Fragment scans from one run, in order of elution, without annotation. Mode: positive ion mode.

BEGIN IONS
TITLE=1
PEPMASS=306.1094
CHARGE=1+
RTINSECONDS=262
306.109 100
220.906 46
243.925 12
202.898 11
238.919 9
255.883 5
169.132 3
79.027 3
63.942 2
END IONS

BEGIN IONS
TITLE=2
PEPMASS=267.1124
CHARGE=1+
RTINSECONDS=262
267.112 100
220.906 13
221.905 5
226.954 4
244.968 3
73.029 3
238.920 2
202.898 2
239.084 2
244.925 2
192.913 1
245.963 1
210.925 1
136.063 1
203.898 1
203.940 1
69.071 1
81.071 1
222.907 1
195.124 1
57.071 1
71.086 1
END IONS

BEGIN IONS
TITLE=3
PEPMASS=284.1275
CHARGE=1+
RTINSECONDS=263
284.127 100
267.112 74
266.122 20
220.909 17
268.120 16
233.902 8
244.921 8
109.102 7
156.012 6
262.933 5
69.071 4
57.070 4
97.102 4
71.086 4
127.068 3
136.891 3
END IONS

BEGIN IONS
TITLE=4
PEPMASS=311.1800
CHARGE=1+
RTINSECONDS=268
209.117 100
237.112 81
238.116 18
255.127 18
210.124 16
284.092 15
266.085 13
73.029 11
156.079 11
156.013 10
57.071 10
293.180 8
248.903 4
191.109 4
148.088 3
END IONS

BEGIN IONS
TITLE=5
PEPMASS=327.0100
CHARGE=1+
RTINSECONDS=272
98.984 100
263.905 22
174.994 16
176.992 6
281.919 5
286.925 5
END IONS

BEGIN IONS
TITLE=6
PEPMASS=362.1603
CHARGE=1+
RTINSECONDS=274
362.159 100
57.070 13
149.024 11
232.135 5
260.096 4
275.250 4
328.201 4
82.946 4
84.918 4
60.909 3
END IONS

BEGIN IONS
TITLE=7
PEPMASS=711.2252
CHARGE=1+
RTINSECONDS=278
398.091 100
416.101 30
399.094 22
316.085 14
417.104 7
370.059 5
334.095 4
END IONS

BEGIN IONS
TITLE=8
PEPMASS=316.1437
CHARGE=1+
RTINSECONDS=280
269.099 100
287.109 56
270.102 29
288.112 16
268.096 16
286.106 9
END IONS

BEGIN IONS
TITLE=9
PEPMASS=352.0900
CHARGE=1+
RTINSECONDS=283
333.110 100
342.117 66
268.100 42
319.102 31
230.143 27
184.076 25
328.107 22
314.087 10
305.082 9
316.089 8
264.270 8
306.907 8
336.123 8
286.112 7
159.970 6
109.041 5
332.094 5
159.123 5
298.853 5
58.082 4
END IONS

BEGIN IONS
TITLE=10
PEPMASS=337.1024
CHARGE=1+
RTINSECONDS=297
308.090 100
309.095 25
91.927 19
END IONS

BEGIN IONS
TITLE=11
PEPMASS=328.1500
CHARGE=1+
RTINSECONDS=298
268.096 100
286.106 40
95.016 32
263.908 23
269.104 22
286.315 18
98.985 16
287.113 7
171.016 7
282.114 6
71.086 6
57.070 5
306.875 4
286.924 4
244.739 4
215.213 4
109.102 4
179.950 4
77.006 4
END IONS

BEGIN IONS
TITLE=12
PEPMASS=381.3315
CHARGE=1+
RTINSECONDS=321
381.329 100
184.073 70
145.043 25
236.241 18
129.048 17
264.267 13
86.096 10
363.326 6
265.275 6
237.244 5
125.001 5
71.086 5
185.079 4
57.071 4
82.066 4
262.256 3
END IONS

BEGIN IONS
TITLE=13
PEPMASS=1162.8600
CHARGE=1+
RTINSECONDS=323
184.073 100
146.982 30
86.096 25
185.077 5
125.000 4
END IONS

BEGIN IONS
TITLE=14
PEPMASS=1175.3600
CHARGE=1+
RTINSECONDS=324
184.073 100
146.982 33
86.096 27
185.079 4
95.086 3
125.001 3
END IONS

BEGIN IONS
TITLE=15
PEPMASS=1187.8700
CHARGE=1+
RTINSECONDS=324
184.073 100
146.982 55
86.096 39
185.077 6
81.071 5
125.001 4
57.071 3
95.086 3
198.091 3
71.074 3
END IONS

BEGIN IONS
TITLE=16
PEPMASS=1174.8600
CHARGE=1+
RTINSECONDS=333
184.073 100
146.982 31
86.096 23
185.077 5
125.000 4
END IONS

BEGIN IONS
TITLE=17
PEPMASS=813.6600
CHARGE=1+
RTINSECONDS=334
184.073 100
86.096 12
185.077 11
125.000 5
186.078 3
END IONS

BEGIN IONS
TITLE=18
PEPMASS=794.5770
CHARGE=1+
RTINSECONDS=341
184.073 100
146.982 30
86.096 25
125.000 5
185.077 4
611.499 3
END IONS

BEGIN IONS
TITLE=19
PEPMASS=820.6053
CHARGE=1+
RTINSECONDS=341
184.073 100
86.096 25
146.982 24
125.000 5
185.077 5
57.070 3
71.086 3
END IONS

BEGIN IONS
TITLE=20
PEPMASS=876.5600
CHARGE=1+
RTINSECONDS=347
184.073 100
146.984 51
86.096 32
284.003 10
625.518 4
95.086 4
81.071 3
71.086 3
268.006 3
542.306 3
END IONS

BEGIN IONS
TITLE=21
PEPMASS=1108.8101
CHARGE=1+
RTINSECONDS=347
146.982 100
86.096 33
597.493 12
780.551 9
81.070 4
781.566 4
598.494 4
496.459 3
1091.278 3
95.086 3
71.086 3
END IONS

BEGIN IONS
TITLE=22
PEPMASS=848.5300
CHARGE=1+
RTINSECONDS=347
184.073 100
146.982 64
86.096 45
597.499 7
598.501 6
67.055 3
END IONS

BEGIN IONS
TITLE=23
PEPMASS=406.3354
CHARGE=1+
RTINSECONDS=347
184.073 100
262.256 22
360.329 19
57.071 15
264.272 13
86.097 8
125.001 8
69.071 6
71.086 6
361.331 5
89.060 5
185.079 4
73.029 4
END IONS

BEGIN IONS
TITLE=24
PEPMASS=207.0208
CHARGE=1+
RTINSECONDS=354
115.964 100
133.975 46
117.961 22
184.003 16
165.994 6
166.100 5
165.115 5
160.092 4
73.065 4
END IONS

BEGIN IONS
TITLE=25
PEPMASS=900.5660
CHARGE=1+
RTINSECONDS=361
146.982 100
86.096 64
184.073 20
649.527 12
57.071 11
95.086 5
71.074 5
832.591 4
773.524 4
91.055 4
71.086 3
774.517 3
105.916 3
166.074 3
109.102 3
END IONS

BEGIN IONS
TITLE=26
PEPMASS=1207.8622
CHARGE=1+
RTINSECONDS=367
146.982 100
86.096 67
184.073 53
1157.114 8
1114.189 8
69.071 8
594.651 8
475.715 7
96.041 7
187.843 7
248.171 6
67.912 5
END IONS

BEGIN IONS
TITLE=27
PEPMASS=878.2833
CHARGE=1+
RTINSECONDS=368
237.079 100
238.084 19
184.073 17
146.982 17
86.096 7
181.071 5
311.103 4
239.080 3
END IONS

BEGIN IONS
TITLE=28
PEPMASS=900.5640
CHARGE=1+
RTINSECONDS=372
146.982 100
86.096 56
649.526 17
184.076 14
833.602 6
57.071 5
71.086 5
650.527 5
95.086 5
67.055 4
83.086 4
472.830 3
832.603 3
END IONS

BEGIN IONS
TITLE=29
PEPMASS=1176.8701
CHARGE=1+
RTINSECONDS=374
184.073 100
146.982 40
86.096 28
185.078 5
87.100 3
125.000 3
END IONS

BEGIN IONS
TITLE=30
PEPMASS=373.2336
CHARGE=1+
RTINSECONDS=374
90.977 100
327.227 53
328.234 21
373.238 12
138.065 5
END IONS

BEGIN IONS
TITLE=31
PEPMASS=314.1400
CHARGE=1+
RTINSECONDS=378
268.096 100
286.106 57
269.099 23
287.115 10
268.070 5
END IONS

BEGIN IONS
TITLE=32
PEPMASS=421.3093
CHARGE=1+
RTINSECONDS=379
421.309 100
365.253 21
89.060 8
237.729 7
71.086 6
344.711 6
145.068 5
END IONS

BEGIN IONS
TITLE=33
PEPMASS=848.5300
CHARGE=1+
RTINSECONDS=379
146.982 100
86.096 45
184.074 33
597.483 12
780.555 9
95.086 7
109.102 7
57.071 6
81.071 6
782.574 6
781.567 6
71.086 6
721.487 5
599.506 4
598.501 3
END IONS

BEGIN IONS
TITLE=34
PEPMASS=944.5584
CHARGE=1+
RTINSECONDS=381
146.982 100
86.096 40
625.512 14
81.071 9
95.086 8
808.597 8
626.529 7
67.055 4
57.070 4
109.102 4
684.023 3
END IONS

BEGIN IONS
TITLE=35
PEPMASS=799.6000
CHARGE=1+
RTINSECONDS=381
184.073 100
86.096 16
146.982 12
185.077 7
END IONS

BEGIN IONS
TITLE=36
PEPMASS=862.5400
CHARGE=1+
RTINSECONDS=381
146.982 100
86.096 47
184.076 22
418.054 5
825.194 5
504.658 5
57.071 5
201.083 4
83.086 4
END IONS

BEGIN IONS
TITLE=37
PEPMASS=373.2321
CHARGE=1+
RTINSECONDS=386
90.977 100
327.226 83
328.230 29
373.236 27
106.003 4
123.120 4
END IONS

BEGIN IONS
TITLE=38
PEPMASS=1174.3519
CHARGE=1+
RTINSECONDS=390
146.982 100
184.073 82
86.096 46
355.074 9
359.033 8
635.871 7
1063.669 7
184.984 7
966.773 7
212.848 6
81.071 6
777.152 6
95.086 6
1033.128 6
67.055 6
610.087 6
597.337 6
358.437 6
90.916 5
223.264 5
END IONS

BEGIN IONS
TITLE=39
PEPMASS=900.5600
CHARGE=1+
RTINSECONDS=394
146.982 100
86.096 65
649.526 13
184.075 7
773.525 5
95.086 5
67.055 5
81.070 5
57.071 4
71.074 4
71.086 4
83.086 4
741.741 4
446.737 4
97.980 3
498.511 3
463.883 3
109.102 3
END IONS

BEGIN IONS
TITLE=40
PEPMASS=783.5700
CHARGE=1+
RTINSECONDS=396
184.073 100
86.096 17
146.982 14
125.000 5
185.077 3
END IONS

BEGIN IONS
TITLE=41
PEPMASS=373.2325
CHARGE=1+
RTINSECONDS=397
90.977 100
327.226 97
373.237 19
328.235 17
352.236 5
362.683 5
289.348 4
302.213 4
64.978 4
END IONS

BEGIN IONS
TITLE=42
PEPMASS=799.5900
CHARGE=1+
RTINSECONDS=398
184.073 100
86.096 12
146.982 11
185.080 7
END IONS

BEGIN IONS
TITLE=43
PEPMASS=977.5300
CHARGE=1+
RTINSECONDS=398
146.982 100
86.097 42
184.076 11
686.943 9
794.343 8
831.774 8
101.921 7
242.737 7
253.745 7
END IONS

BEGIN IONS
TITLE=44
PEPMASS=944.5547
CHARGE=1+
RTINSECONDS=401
146.982 100
86.096 44
625.526 11
81.071 10
95.086 8
626.520 5
57.071 4
749.518 3
85.102 3
END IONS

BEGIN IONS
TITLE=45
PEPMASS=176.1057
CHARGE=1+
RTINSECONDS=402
135.079 100
176.108 46
134.073 42
88.022 33
82.053 33
119.051 13
136.050 13
95.061 12
107.967 8
94.053 8
135.004 8
END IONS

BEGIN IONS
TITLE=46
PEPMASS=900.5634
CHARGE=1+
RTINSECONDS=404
146.982 100
86.096 55
649.529 10
184.075 6
650.526 5
57.071 4
69.071 4
81.071 4
95.086 4
67.055 4
832.603 3
END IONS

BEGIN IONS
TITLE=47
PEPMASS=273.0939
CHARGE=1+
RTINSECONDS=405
273.094 100
150.104 4
END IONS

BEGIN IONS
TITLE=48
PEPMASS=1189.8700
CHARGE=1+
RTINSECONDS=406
184.073 100
146.982 93
86.096 44
185.079 7
95.086 5
819.652 5
539.460 5
463.544 5
166.056 4
171.981 4
74.043 4
END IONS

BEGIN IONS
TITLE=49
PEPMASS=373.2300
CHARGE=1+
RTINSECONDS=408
90.977 100
327.226 95
328.229 27
302.941 4
147.183 4
296.233 4
240.797 4
END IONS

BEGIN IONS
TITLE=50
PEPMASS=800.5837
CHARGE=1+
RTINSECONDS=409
184.073 100
146.982 27
86.096 23
185.078 6
86.092 3
END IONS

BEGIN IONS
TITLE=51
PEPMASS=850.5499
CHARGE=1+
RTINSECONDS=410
146.982 100
86.096 44
184.073 43
782.581 10
599.511 8
95.086 8
600.518 7
57.071 6
723.500 5
83.086 4
783.580 3
81.071 3
71.086 3
147.987 3
END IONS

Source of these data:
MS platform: Q Exactive
Preparation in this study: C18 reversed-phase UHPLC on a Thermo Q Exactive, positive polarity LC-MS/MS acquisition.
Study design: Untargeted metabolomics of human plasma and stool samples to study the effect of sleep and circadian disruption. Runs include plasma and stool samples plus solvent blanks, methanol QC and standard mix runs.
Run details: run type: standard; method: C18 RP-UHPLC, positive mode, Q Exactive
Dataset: ONR HumanStudy
MassIVE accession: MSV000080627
